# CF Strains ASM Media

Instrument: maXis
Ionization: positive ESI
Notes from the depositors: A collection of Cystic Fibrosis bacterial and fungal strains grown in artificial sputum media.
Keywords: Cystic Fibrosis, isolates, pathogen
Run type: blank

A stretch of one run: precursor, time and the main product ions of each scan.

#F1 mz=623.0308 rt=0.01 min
204.9725 [0.079]
274.9301 [0.096]
287.9474 [0.102]
289.9407 [0.077]
290.9272 [0.095]
291.9377 [0.104]
329.9554 [0.129]
331.9510 [0.130]
351.9615 [0.076]
354.9401 [0.088]
393.9684 [0.239]
413.9782 [0.139]
415.9713 [0.160]
455.9880 [0.225]
457.9858 [0.088]
475.9927 [0.137]
477.9887 [0.362]
478.9926 [0.084]
540.0050 [0.996]
541.0096 [0.194]
558.0139 [0.451]
623.0296 [1.000]

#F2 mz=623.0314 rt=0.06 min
125.9896 [0.108]
168.0014 [0.061]
287.9453 [0.100]
288.9324 [0.063]
290.9276 [0.127]
331.9540 [0.167]
351.9574 [0.076]
352.9454 [0.062]
353.9569 [0.072]
354.9365 [0.064]
393.9705 [0.317]
395.9689 [0.056]
413.9747 [0.181]
415.9729 [0.170]
455.9864 [0.174]
475.9924 [0.228]
477.9891 [0.501]
540.0053 [1.000]
541.0049 [0.151]
558.0167 [0.376]
602.0317 [0.058]
623.0312 [0.732]

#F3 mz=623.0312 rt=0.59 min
125.9937 [0.048]
269.9363 [0.064]
270.0023 [0.056]
289.9420 [0.064]
331.9513 [0.097]
351.9620 [0.052]
371.9681 [0.052]
373.9636 [0.046]
393.9677 [0.259]
413.9749 [0.154]
415.9712 [0.101]
416.9655 [0.072]
455.9883 [0.233]
457.9814 [0.094]
475.9912 [0.191]
477.9893 [0.452]
495.9988 [0.056]
520.0018 [0.049]
540.0048 [1.000]
541.0082 [0.120]
558.0145 [0.250]
623.0317 [0.847]

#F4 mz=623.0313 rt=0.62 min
125.9932 [0.086]
204.9738 [0.050]
285.9571 [0.050]
289.9455 [0.089]
329.9620 [0.049]
331.9530 [0.183]
351.9650 [0.070]
352.9434 [0.075]
353.9517 [0.062]
373.9572 [0.046]
393.9719 [0.168]
413.9783 [0.089]
415.9722 [0.146]
416.9557 [0.055]
455.9865 [0.277]
475.9913 [0.275]
477.9889 [0.331]
478.9857 [0.080]
540.0050 [0.833]
541.0074 [0.156]
558.0135 [0.274]
623.0311 [1.000]

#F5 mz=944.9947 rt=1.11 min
132.9903 [0.541]
275.1681 [0.333]
322.7333 [0.514]
325.2093 [0.640]
329.0852 [0.297]
383.2795 [0.468]
413.2736 [0.351]
481.0054 [0.270]
511.0498 [0.306]
640.7764 [0.288]
644.0009 [0.306]
645.0102 [0.423]
656.7964 [0.378]
671.1177 [0.423]
700.7131 [0.360]
704.7601 [0.333]
715.7954 [0.306]
751.2343 [0.477]
759.5825 [0.342]
779.7555 [0.324]
906.7401 [0.315]
944.9913 [1.000]

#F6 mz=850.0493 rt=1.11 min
164.9312 [0.088]
227.0378 [0.111]
289.1479 [0.134]
458.8063 [0.127]
463.8530 [0.088]
546.7909 [0.109]
563.9643 [0.095]
582.0217 [0.088]
602.0209 [0.079]
622.7894 [0.091]
622.9333 [0.111]
632.8856 [0.077]
643.9756 [0.084]
676.0137 [0.098]
695.9748 [0.107]
808.0035 [1.000]
808.1066 [0.093]
808.2880 [0.079]
809.0037 [0.111]
809.0749 [0.127]
810.0140 [0.206]
813.0026 [0.079]

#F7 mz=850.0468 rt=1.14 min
188.9646 [0.077]
225.1011 [0.091]
228.0514 [0.091]
305.0899 [0.060]
317.9409 [0.060]
429.9382 [0.068]
584.7056 [0.073]
589.4836 [0.057]
601.0068 [0.070]
614.5374 [0.072]
636.7471 [0.067]
644.0211 [0.062]
656.0528 [0.070]
666.7887 [0.070]
703.5680 [0.085]
716.8435 [0.085]
732.1083 [0.064]
768.6932 [0.065]
791.0253 [0.085]
808.0016 [1.000]
808.9988 [0.345]
809.9966 [0.062]

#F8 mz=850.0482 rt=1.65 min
115.0310 [0.100]
224.1297 [0.102]
227.1036 [0.121]
313.1104 [0.100]
438.9913 [0.087]
477.7931 [0.111]
524.8112 [0.098]
527.8530 [0.089]
566.8616 [0.100]
574.7834 [0.085]
578.7650 [0.096]
622.9925 [0.083]
640.9170 [0.100]
701.8234 [0.083]
721.0966 [0.111]
807.9983 [1.000]
808.1689 [0.079]
808.4838 [0.089]
809.0081 [0.432]
809.9866 [0.098]
810.1028 [0.111]
838.4549 [0.092]

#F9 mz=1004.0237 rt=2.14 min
107.9705 [0.123]
293.8959 [0.084]
308.9385 [0.151]
360.8319 [0.153]
385.2432 [0.098]
401.9480 [0.095]
418.0150 [0.077]
418.3768 [0.146]
651.8333 [0.077]
726.8839 [0.086]
789.7786 [0.077]
876.5453 [0.093]
883.8643 [0.107]
891.7715 [0.116]
896.0507 [0.156]
897.8665 [0.119]
916.6492 [0.126]
922.0134 [0.102]
943.9896 [1.000]
944.0944 [0.084]
944.9864 [0.116]
945.1663 [0.086]

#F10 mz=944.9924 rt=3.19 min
185.0122 [0.355]
287.1232 [0.355]
297.9139 [0.290]
321.2458 [0.303]
325.2378 [0.258]
379.1149 [0.303]
401.1633 [0.361]
413.0552 [0.348]
441.5105 [0.471]
518.1338 [0.252]
560.8245 [0.245]
562.9119 [0.323]
588.8127 [0.419]
653.9412 [0.394]
680.8344 [0.297]
685.7026 [0.245]
717.2318 [0.329]
718.8138 [0.310]
764.0099 [0.245]
773.6667 [0.277]
865.6096 [0.297]
944.9893 [1.000]

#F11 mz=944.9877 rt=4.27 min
157.0473 [0.513]
164.9287 [0.900]
254.1645 [1.000]
297.9485 [0.800]
323.1479 [0.500]
323.9596 [0.700]
324.1635 [0.450]
395.1781 [0.638]
408.9973 [0.700]
419.7730 [0.538]
472.7405 [0.450]
522.9826 [0.513]
608.0010 [0.600]
610.6950 [0.525]
645.0307 [0.550]
647.7852 [0.663]
721.7540 [0.488]
743.7238 [0.600]
760.7832 [0.563]
922.0204 [0.450]
940.6625 [0.575]
944.9913 [0.600]

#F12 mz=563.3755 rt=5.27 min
93.0667 [0.128]
125.0965 [0.136]
130.9987 [0.173]
140.9058 [0.120]
196.0915 [0.136]
209.0738 [0.128]
248.0939 [0.115]
298.9612 [0.154]
307.0894 [0.126]
316.8853 [0.136]
326.9860 [0.120]
343.1333 [0.141]
349.0316 [0.092]
359.1987 [0.144]
364.9785 [0.113]
406.9009 [0.144]
450.9289 [0.089]
464.9793 [0.134]
481.8905 [0.128]
515.1425 [0.094]
561.4129 [0.105]
563.3755 [1.000]
